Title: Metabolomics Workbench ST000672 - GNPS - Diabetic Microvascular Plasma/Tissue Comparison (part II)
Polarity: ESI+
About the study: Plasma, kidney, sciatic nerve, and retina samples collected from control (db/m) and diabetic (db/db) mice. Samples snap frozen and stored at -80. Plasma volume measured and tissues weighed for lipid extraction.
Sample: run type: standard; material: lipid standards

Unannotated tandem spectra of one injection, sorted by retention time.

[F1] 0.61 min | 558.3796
m/z 558.3832,999 541.4014,245 541.2469,88 541.0104,37 457.2139,54 373.2354,49 291.2161,56 291.0352,48 261.1334,25 233.1820,36 198.1866,49 175.1343,35 173.0873,41 144.1757,682 144.1242,41 143.1586,26 143.1180,39 119.0847,36 117.0895,50 59.0503,33

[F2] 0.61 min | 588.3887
m/z 588.3917,235 528.8588,112 438.1872,102 202.2163,999 173.1301,42

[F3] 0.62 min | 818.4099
m/z 818.4183,332 432.2384,552 415.2121,999 404.2057,153 387.1832,391 281.1376,66 267.1245,42 119.0864,107

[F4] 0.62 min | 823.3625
m/z 823.3708,355 437.1945,999 409.1637,281

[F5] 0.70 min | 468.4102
m/z 451.3830,36 451.3581,145 451.2946,72 451.2361,109 451.2213,70 433.2941,36 433.2412,107 433.2075,550 283.1798,999 244.2281,874 239.1512,106 235.1151,52 217.1094,248 177.1104,204 173.0908,45 173.0783,157 155.0731,106 133.0926,108 133.0829,290 100.1276,68 100.1153,118 89.0623,270

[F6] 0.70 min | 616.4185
m/z 599.4508,797 496.9060,101 458.8594,73 291.2283,96 233.1779,255 202.2165,999 185.1602,123 175.1337,191 139.0158,67 117.0928,132 88.1164,42 59.0519,52

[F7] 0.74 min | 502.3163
m/z 502.3108,999 442.8803,17 441.8858,122 440.8842,26 415.2086,51 329.9267,15 327.9275,30 119.0876,11 88.1133,355 74.1018,18

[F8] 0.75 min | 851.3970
m/z 851.3952,333 789.6891,32 437.1924,999 421.2212,181 421.2026,31

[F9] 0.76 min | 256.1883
m/z 256.1909,999 239.1470,694 228.2361,21 214.1630,62 196.0094,30 177.1130,42 163.0737,512 154.9767,238 133.0878,65 127.0921,39 116.0347,74 113.9899,41 113.9510,128 105.0338,141 83.0904,38 77.0415,49 59.0518,38

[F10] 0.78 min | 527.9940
m/z 527.9981,694 100.1128,999 83.0890,94 55.0566,33

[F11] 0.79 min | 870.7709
m/z 870.7736,999 442.8838,120 440.8918,519 438.8947,968 436.8990,446 434.9018,87 328.9200,67 326.9258,96

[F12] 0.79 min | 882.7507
m/z 882.7533,238 454.8687,404 452.8713,999 450.8716,472 433.8879,31 432.8892,30

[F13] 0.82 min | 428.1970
m/z 428.1932,756 360.9567,117 299.1488,106 271.1508,135 102.1296,999 100.1158,202 98.9822,102 88.1150,237

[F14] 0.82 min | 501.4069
m/z 501.4067,925 441.8851,89 440.9149,294 440.8899,999 328.9211,90 218.9609,84 102.1314,150 88.1151,289 59.0652,33

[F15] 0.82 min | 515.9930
m/z 515.9938,455 456.8647,57 455.8691,170 454.8788,57 88.1134,999 88.0774,68

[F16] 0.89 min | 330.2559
m/z 330.2553,999 313.1435,432 312.2906,50 272.2744,32 272.2538,52 254.2467,254 239.0751,29 205.0870,252 149.0237,685 100.0753,94 98.9860,32 91.0542,425

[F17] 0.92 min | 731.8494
m/z 731.8439,207 714.8243,999 396.9102,61 394.9108,126 284.9428,77 282.9455,71 174.9736,39 172.9761,122

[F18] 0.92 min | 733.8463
m/z 733.8421,249 716.8194,999 396.9108,102 394.9135,74 284.9436,84 174.9730,57 172.9763,96

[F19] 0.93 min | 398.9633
m/z 398.9641,999 381.9779,18 342.8972,26 338.9758,105 338.9596,131 324.9086,42 299.1584,56 256.9676,59 199.0707,39 98.9712,7

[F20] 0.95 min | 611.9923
m/z 611.9936,771 88.1133,999 88.0771,132

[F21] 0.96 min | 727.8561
m/z 727.8549,169 710.8270,999 600.8611,39 392.9140,195 282.9466,109 172.9768,140

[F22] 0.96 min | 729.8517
m/z 729.8514,181 712.8269,999 394.9114,112 392.9132,90 284.9432,49 282.9460,106 172.9765,149

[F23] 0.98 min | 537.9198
m/z 537.9137,67 520.8941,999 318.9220,293 208.9529,146 202.9780,41 98.9846,50

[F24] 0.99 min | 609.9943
m/z 609.9923,646 88.1127,999 88.0774,100

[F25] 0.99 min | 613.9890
m/z 613.9880,700 272.2547,122 254.2589,98 230.2480,31 88.1126,999 88.0783,155

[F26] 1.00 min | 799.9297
m/z 799.9272,999 274.2671,41 273.2661,57 272.2585,468 88.1140,212 88.0776,15

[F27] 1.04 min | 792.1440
m/z 792.1426,110 774.8552,187 272.2586,999

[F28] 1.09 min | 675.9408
m/z 658.9189,999 602.8516,123 394.9073,44 392.9207,33 392.8997,33 341.0079,33 320.9128,44 284.9392,64 282.9451,143 174.9761,60 172.9768,137 136.9973,36

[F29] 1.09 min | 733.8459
m/z 733.8467,203 716.8197,999 398.9001,51 396.9105,113 394.9134,52 286.9413,48 284.9400,50 282.9432,70 174.9718,89 172.9780,123

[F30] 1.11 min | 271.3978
m/z 253.2108,470 127.0883,999 109.0992,926 67.0536,726 59.0668,454 57.0717,446 56.0522,664
